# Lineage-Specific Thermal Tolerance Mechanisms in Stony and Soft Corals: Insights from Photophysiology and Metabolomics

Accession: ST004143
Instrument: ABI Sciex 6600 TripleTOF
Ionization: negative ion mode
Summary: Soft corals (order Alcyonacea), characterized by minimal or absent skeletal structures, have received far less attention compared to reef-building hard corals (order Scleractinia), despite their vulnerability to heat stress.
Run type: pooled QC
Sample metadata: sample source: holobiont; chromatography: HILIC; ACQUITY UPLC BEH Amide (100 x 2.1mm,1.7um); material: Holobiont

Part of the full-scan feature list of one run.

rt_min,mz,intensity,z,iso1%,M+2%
1.05,152.996,6.0e6,-,-,-
1.05,431.294,4.7e6,1,37,-
1.05,291.197,4.5e6,-,-,-
1.05,303.233,4.3e6,-,-,-
1.05,111.009,4.1e6,-,-,-
1.05,171.066,3.7e6,-,-,-
1.05,281.249,3.5e6,-,-,-
1.05,337.239,3.5e6,-,-,-
1.05,109.942,3.1e6,-,-,-
1.05,594.238,2.9e6,-,-,-
1.05,171.049,2.6e6,-,-,-
1.05,453.370,2.5e6,-,-,-
1.05,337.105,2.1e6,-,-,-
1.05,136.943,2.1e6,-,-,-
1.05,109.030,2.0e6,-,-,-
1.05,323.088,1.7e6,-,-,-
1.05,243.070,1.5e6,-,-,-
1.05,230.067,1.4e6,-,-,-
1.05,245.012,1.2e6,-,-,-
1.05,139.059,1.1e6,-,-,-
1.05,161.036,1.0e6,-,-,-
1.06,120.009,8.3e6,-,-,-
1.06,118.005,7.1e6,-,-,-
1.06,87.020,5.5e6,-,-,-
1.06,294.073,5.0e6,-,-,-
1.06,199.061,4.3e6,-,-,-
1.06,125.024,3.2e6,-,-,-
1.06,303.074,3.1e6,-,-,-
1.06,544.255,3.0e6,1,36,-
1.06,635.221,2.7e6,-,-,-
1.06,592.363,2.4e6,-,-,-
1.06,223.073,2.2e6,-,-,-
1.06,151.051,2.2e6,-,-,-
1.06,447.325,2.0e6,-,-,-
1.06,109.041,1.9e6,-,-,-
1.06,170.011,1.8e6,-,-,-
1.06,189.006,1.7e6,-,-,-
1.06,519.173,1.5e6,-,-,-
1.06,226.987,1.3e6,-,-,-
1.06,168.067,1.3e6,-,-,-
1.06,155.071,1.3e6,-,-,-
1.06,1069.555,1.2e6,-,-,-
1.06,211.073,9.7e5,-,-,-
1.07,129.056,7.8e6,-,-,-
1.07,89.014,6.5e6,-,-,-
1.07,167.035,4.9e6,-,-,-
1.07,480.381,4.6e6,-,-,-
1.07,148.052,4.5e6,-,-,-
1.07,123.028,4.3e6,-,-,-
1.07,184.062,4.2e6,-,-,-
1.07,665.394,3.4e6,-,-,-
1.07,241.072,3.3e6,-,-,-
1.07,195.050,2.6e6,-,-,-
1.07,171.030,2.6e6,-,-,-
1.07,118.927,2.0e6,-,-,-
1.07,304.237,1.7e6,-,-,-
1.07,289.181,1.6e6,-,-,-
1.07,511.177,1.3e6,-,-,-
1.07,201.077,1.3e6,-,-,-
1.07,552.227,1.1e6,-,-,-
1.08,333.207,1.2e7,1,23,-
1.08,103.015,1.1e7,-,-,-
1.08,349.202,7.4e6,1,27,-
1.08,347.259,6.2e6,-,-,-
1.08,950.671,3.9e6,1,44,-
1.08,165.092,2.6e6,-,-,-
1.08,283.264,2.5e6,-,-,-
1.08,295.228,2.5e6,-,-,-
1.08,275.068,2.0e6,-,-,-
1.08,540.991,1.9e6,-,-,-
1.08,224.033,1.9e6,-,-,-
1.08,115.030,1.7e6,-,-,-
1.08,240.051,1.5e6,-,-,-
1.08,279.233,1.5e6,-,-,-
1.09,865.513,1.2e7,1,54,23
1.09,248.080,9.6e6,-,-,-
1.09,221.057,8.8e6,-,-,-
1.09,116.025,7.1e6,-,-,-
1.09,79.030,5.1e6,-,-,-
1.09,148.004,5.1e6,-,-,-
1.09,339.218,4.6e6,-,-,-
1.09,110.025,4.0e6,-,-,-
1.09,435.203,4.0e6,-,-,-
1.09,578.347,3.9e6,1,45,-
1.09,101.320,3.7e6,-,-,-
1.09,767.263,3.2e6,-,-,-
1.09,188.398,2.5e6,-,-,-
1.09,196.039,1.9e6,-,-,-
1.09,277.217,1.7e6,-,-,-
1.09,265.083,1.5e6,-,-,-
1.10,180.030,9.6e6,-,-,-
1.10,128.968,9.3e6,-,-,-
1.10,839.498,6.9e6,1,46,-
1.10,105.046,6.6e6,-,-,-
1.10,226.072,5.7e6,-,-,-
1.10,227.165,5.0e6,-,-,-
1.10,811.563,4.1e6,1,59,-
1.10,275.202,3.5e6,-,-,-
1.10,150.023,3.4e6,-,-,-
1.10,236.068,3.3e6,-,-,-
1.10,841.510,2.9e6,-,-,-
1.10,82.041,2.8e6,-,-,-
1.10,122.028,2.3e6,-,-,-
1.10,552.284,2.2e6,-,-,-
1.10,265.148,1.9e6,-,-,-
1.10,175.015,1.8e6,-,-,-
1.10,666.398,1.7e6,-,-,-
1.10,138.941,1.6e6,-,-,-
1.10,177.030,1.4e6,-,-,-
1.10,656.231,1.3e6,-,-,-
1.10,191.083,1.2e6,-,-,-
1.11,79.957,6.2e6,-,-,-
1.11,813.483,4.6e6,1,53,-
1.11,386.129,3.2e6,-,-,-
1.11,580.326,3.0e6,-,-,-
1.11,579.285,3.0e6,-,-,-
1.11,78.959,2.7e6,-,-,-
1.11,161.995,2.7e6,-,-,-
1.11,751.505,2.6e6,-,-,-
1.11,152.035,2.5e6,-,-,-
1.11,542.989,2.4e6,-,-,-
1.11,80.965,2.3e6,-,-,-
1.11,492.145,2.1e6,-,-,-
1.11,617.322,1.9e6,-,-,-
1.11,137.995,1.6e6,-,-,-
1.11,151.015,1.6e6,-,-,-
1.12,833.545,5.2e6,1,43,-
1.12,633.352,3.6e6,-,-,-
1.12,837.483,3.3e6,1,67,-
1.12,209.118,2.4e6,-,-,-
1.12,210.001,2.1e6,-,-,-
1.12,781.279,2.1e6,-,-,-
1.12,797.547,2.0e6,-,-,-
1.12,185.046,2.0e6,-,-,-
1.12,169.015,1.9e6,-,-,-
1.12,768.266,1.8e6,-,-,-
1.12,917.575,1.8e6,-,-,-
1.12,339.084,1.8e6,-,-,-
1.12,88.004,1.4e6,-,-,-
1.12,124.999,1.4e6,-,-,-
1.12,193.062,1.4e6,-,-,-
1.12,142.051,1.3e6,-,-,-
1.12,99.926,1.3e6,-,-,-
1.12,217.072,1.1e6,-,-,-
1.13,594.342,1.3e7,1,37,-
1.13,815.498,1.3e7,-,-,-
1.13,550.315,1.2e7,1,35,-
1.13,505.203,1.2e7,1,38,-
1.13,90.010,1.2e7,-,-,-
1.13,91.030,9.2e6,-,-,-
1.13,817.513,8.4e6,1,60,-
1.13,89.014,7.1e6,-,-,-
1.13,110.025,5.7e6,-,-,-
1.13,592.327,4.2e6,-,-,-
1.13,634.472,4.1e6,1,42,-
1.13,139.938,3.9e6,-,-,-
1.13,117.046,3.7e6,-,-,-
1.13,95.014,3.3e6,-,-,-
1.13,771.518,3.2e6,-,-,-
1.13,95.025,2.9e6,-,-,-
1.13,267.197,2.7e6,-,-,-
1.13,280.083,2.5e6,-,-,-
1.13,421.272,2.4e6,-,-,-
1.13,249.077,2.1e6,-,-,-
1.13,244.083,2.0e6,-,-,-
1.13,154.051,1.9e6,-,-,-
1.13,366.131,1.7e6,-,-,-
1.13,163.051,1.2e6,-,-,-
1.14,99.020,8.1e6,-,-,-
1.14,100.999,6.9e6,-,-,-
1.14,168.030,6.5e6,-,-,-
1.14,435.289,6.1e6,1,35,-
1.14,479.106,5.6e6,-,-,-
1.14,135.020,5.2e6,-,-,-
1.14,101.321,4.9e6,-,-,-
1.14,261.062,4.7e6,-,-,-
1.14,140.035,4.6e6,-,-,-
1.14,75.009,4.3e6,-,-,-
1.14,789.483,4.2e6,-,-,-
1.14,250.072,2.6e6,-,-,-
1.14,102.010,2.6e6,-,-,-
1.14,247.073,2.2e6,-,-,-
1.14,608.322,2.2e6,-,-,-
1.14,94.030,1.8e6,-,-,-
1.14,729.324,1.7e6,-,-,-
1.14,94.005,1.7e6,-,-,-
1.14,115.051,1.6e6,-,-,-
1.14,113.036,1.6e6,-,-,-
1.14,805.514,1.6e6,-,-,-
1.14,253.093,1.6e6,-,-,-
1.14,80.002,1.5e6,-,-,-
1.14,325.068,1.4e6,-,-,-
1.15,94.981,8.1e6,-,-,-
1.15,140.986,4.2e6,-,-,-
1.15,452.349,3.7e6,-,-,-
1.15,400.145,3.4e6,-,-,-
1.15,96.009,3.2e6,-,-,-
1.15,114.934,2.8e6,-,-,-
1.15,136.040,2.7e6,-,-,-
1.15,193.051,2.6e6,-,-,-
1.15,223.134,2.1e6,-,-,-
1.15,267.099,1.8e6,-,-,-
1.15,161.011,1.8e6,-,-,-
1.15,97.004,1.8e6,-,-,-
1.15,188.047,1.8e6,-,-,-
1.15,207.041,1.7e6,-,-,-
1.15,310.211,1.7e6,-,-,-
1.15,334.068,1.7e6,-,-,-
1.15,96.960,1.3e6,-,-,-
1.17,510.173,7.8e6,-,-,-
1.17,269.212,6.1e6,-,-,-
1.17,816.502,5.9e6,-,-,-
1.17,311.223,5.0e6,-,-,-
1.17,170.054,4.2e6,-,-,-
1.17,491.187,3.1e6,-,-,-
1.17,481.158,2.5e6,-,-,-
1.17,726.553,2.5e6,-,-,-
1.17,121.017,2.4e6,-,-,-
1.17,251.165,2.2e6,-,-,-
1.17,139.059,1.7e6,-,-,-
1.17,580.222,1.7e6,-,-,-
1.17,118.927,1.6e6,-,-,-
1.17,308.195,1.3e6,-,-,-
1.18,124.040,6.4e6,-,-,-
1.18,606.324,6.0e6,-,-,-
1.18,555.272,5.3e6,-,-,-
1.18,264.088,5.2e6,-,-,-
1.18,80.014,1.4e6,-,-,-
1.19,331.192,2.8e6,-,-,-
1.19,125.061,2.6e6,-,-,-
1.19,289.047,2.2e6,-,-,-
1.19,391.213,1.5e6,-,-,-
1.19,84.830,1.4e6,-,-,-
1.19,265.083,1.0e6,-,-,-
1.19,157.015,8.5e5,-,-,-
1.20,425.338,3.1e6,-,-,-
1.20,303.099,2.9e6,-,-,-
1.20,337.239,2.1e6,-,-,-
1.20,767.329,2.0e6,-,-,-
1.20,377.215,1.6e6,-,-,-
1.20,119.025,1.2e6,-,-,-
1.20,295.980,1.2e6,-,-,-
1.20,138.941,1.0e6,-,-,-
1.20,234.016,9.9e5,-,-,-
1.20,164.010,9.8e5,-,-,-
1.21,309.207,6.4e6,-,-,-
1.21,106.981,4.5e6,-,-,-
1.21,477.172,2.6e6,-,-,-
1.21,185.011,1.4e6,-,-,-
1.21,727.557,1.2e6,-,-,-
1.21,580.288,1.0e6,-,-,-
1.21,243.070,9.5e5,-,-,-
1.21,162.056,9.4e5,-,-,-
1.22,574.433,7.7e6,1,40,-
1.22,794.518,5.9e6,1,34,-
1.22,307.192,5.5e6,-,-,-
1.22,391.180,2.5e6,-,-,-
1.22,84.830,1.6e6,-,-,-
1.22,195.050,1.1e6,-,-,-
1.22,133.016,1.1e6,-,-,-
1.22,738.249,9.5e5,-,-,-
1.22,148.040,9.0e5,-,-,-
1.22,123.975,7.3e5,-,-,-
1.23,901.645,1.3e6,-,-,-
1.23,144.032,1.2e6,-,-,-
1.23,86.001,1.1e6,-,-,-
1.23,390.167,1.0e6,-,-,-
1.23,724.233,8.2e5,-,-,-
1.24,383.109,2.9e6,-,-,-
1.24,551.163,2.8e6,-,-,-
1.24,790.486,2.0e6,-,-,-
1.24,844.579,1.8e6,-,-,-
1.24,293.982,1.1e6,-,-,-
1.24,1067.541,9.8e5,-,-,-
1.24,752.508,9.8e5,-,-,-
1.24,392.110,8.0e5,-,-,-
1.25,387.148,6.5e6,1,23,-
1.25,99.009,5.3e6,-,-,-
1.25,311.187,5.1e6,1,24,-
1.25,275.068,1.3e6,-,-,-
1.25,949.593,1.3e6,-,-,-
1.25,86.001,1.0e6,-,-,-
1.25,649.348,9.9e5,-,-,-
1.25,484.121,7.8e5,-,-,-
1.25,435.116,7.5e5,-,-,-
1.25,84.942,7.4e5,-,-,-
1.27,793.514,1.2e7,-,-,-
1.27,389.164,5.2e6,-,-,-
1.27,384.105,2.2e6,-,-,-
1.27,156.031,1.4e6,-,-,-
1.27,115.004,1.0e6,-,-,-
1.27,176.010,9.3e5,-,-,-
1.27,181.016,9.3e5,-,-,-
1.27,138.971,8.5e5,-,-,-
1.27,768.332,8.3e5,-,-,-
1.27,979.541,8.2e5,-,-,-
1.28,137.036,1.1e7,1,7,-
1.28,304.068,9.8e6,1,12,-
1.28,321.109,9.2e6,-,-,-
1.28,213.052,7.1e6,-,-,-
1.28,337.035,6.9e6,-,-,-
1.28,196.062,5.9e6,1,12,-
1.28,73.029,5.2e6,-,-,-
1.28,215.075,4.6e6,-,-,-
1.28,180.034,3.3e6,-,-,-
1.28,92.014,2.5e6,-,-,-
1.28,613.200,1.9e6,-,-,-
1.28,222.052,1.4e6,-,-,-
1.28,556.271,1.3e6,-,-,-
1.28,205.051,1.2e6,-,-,-
1.28,246.077,8.6e5,-,-,-
1.28,85.166,8.5e5,-,-,-
1.28,231.078,7.8e5,-,-,-
1.28,312.977,7.4e5,-,-,-
1.28,150.023,6.8e5,-,-,-
1.29,692.460,6.7e6,1,42,-
1.29,125.996,2.5e6,-,-,-
1.29,900.642,1.8e6,-,-,-
1.29,537.148,1.7e6,-,-,-
1.29,84.831,1.6e6,-,-,-
1.29,401.121,1.6e6,-,-,-
1.29,478.148,1.5e6,-,-,-
1.29,830.565,1.1e6,-,-,-
1.29,206.046,1.0e6,-,-,-
1.29,486.250,8.9e5,-,-,-
1.29,187.026,7.4e5,-,-,-
1.29,469.122,7.0e5,-,-,-
1.30,207.045,6.6e6,-,-,-
1.30,240.052,2.6e6,-,-,-
1.30,757.503,2.2e6,-,-,-
1.30,85.054,1.9e6,-,-,-
1.30,390.098,9.5e5,-,-,-
1.30,779.498,8.4e5,-,-,-
1.31,93.021,2.3e6,-,-,-
1.31,761.451,1.4e6,-,-,-
1.31,170.997,1.1e6,-,-,-
1.31,219.067,9.1e5,-,-,-
1.32,199.134,6.9e6,1,14,-
1.32,276.088,3.9e6,-,-,-
1.32,197.057,2.3e6,-,-,-
1.32,141.031,2.1e6,-,-,-
1.32,599.185,1.2e6,-,-,-
1.32,610.407,1.1e6,-,-,-
1.32,845.584,1.0e6,-,-,-
1.32,188.021,9.8e5,-,-,-
1.32,637.429,9.1e5,-,-,-
1.32,235.047,6.6e5,-,-,-
1.33,285.073,4.8e6,-,-,-
1.33,678.444,3.7e6,1,42,-
1.33,496.133,1.7e6,-,-,-
1.33,113.058,1.5e6,-,-,-
1.33,717.385,1.5e6,-,-,-
1.33,751.467,1.2e6,-,-,-
1.33,436.274,1.1e6,-,-,-
1.33,189.067,6.3e5,-,-,-
1.34,125.036,8.1e6,-,-,-
1.34,737.452,7.3e6,1,47,16
1.34,155.046,6.4e6,-,-,-
1.34,690.444,9.3e5,-,-,-
1.34,123.009,8.3e5,-,-,-
1.34,119.025,8.0e5,-,-,-
1.35,609.350,9.6e5,-,-,-
1.35,177.990,6.7e5,-,-,-
1.36,312.084,1.1e6,-,-,-
1.36,231.088,9.2e5,-,-,-
1.37,627.303,5.3e6,1,37,-
1.37,662.413,3.5e6,1,40,-
1.37,91.030,3.3e6,-,-,-
1.37,525.238,3.2e6,-,-,-
1.37,582.379,2.4e6,1,38,36
1.37,609.397,2.3e6,-,-,-
1.37,629.318,2.0e6,1,41,-
1.37,185.043,1.9e6,-,-,-
1.37,150.992,7.1e5,-,-,-
1.39,288.073,7.1e6,1,12,-
1.39,394.126,4.9e6,1,24,-
1.39,377.077,1.4e6,-,-,-
1.39,163.051,8.0e5,-,-,-
1.39,238.073,7.4e5,-,-,-
1.39,545.389,6.4e5,-,-,-
1.40,195.103,5.4e6,1,14,-
1.40,90.028,2.8e6,-,-,-
1.40,988.617,1.0e6,-,-,-
1.40,548.408,8.4e5,-,-,-
1.40,863.487,8.2e5,-,-,-
1.40,182.997,7.1e5,-,-,-
1.41,333.207,7.1e6,1,25,-
1.41,1073.568,3.3e6,1,61,25
1.41,315.197,3.0e6,-,-,-
1.41,306.120,2.8e6,-,-,-
1.41,165.031,1.8e6,-,-,-
1.41,169.062,1.6e6,-,-,-
1.41,650.413,1.1e6,-,-,-
1.41,952.577,6.9e5,-,-,-
1.42,184.025,3.6e6,-,-,-
1.42,1071.554,2.7e6,1,74,-
1.42,118.023,1.7e6,-,-,-
1.42,229.181,1.1e6,-,-,-
1.42,308.973,1.0e6,-,-,-
1.42,271.207,1.0e6,-,-,-
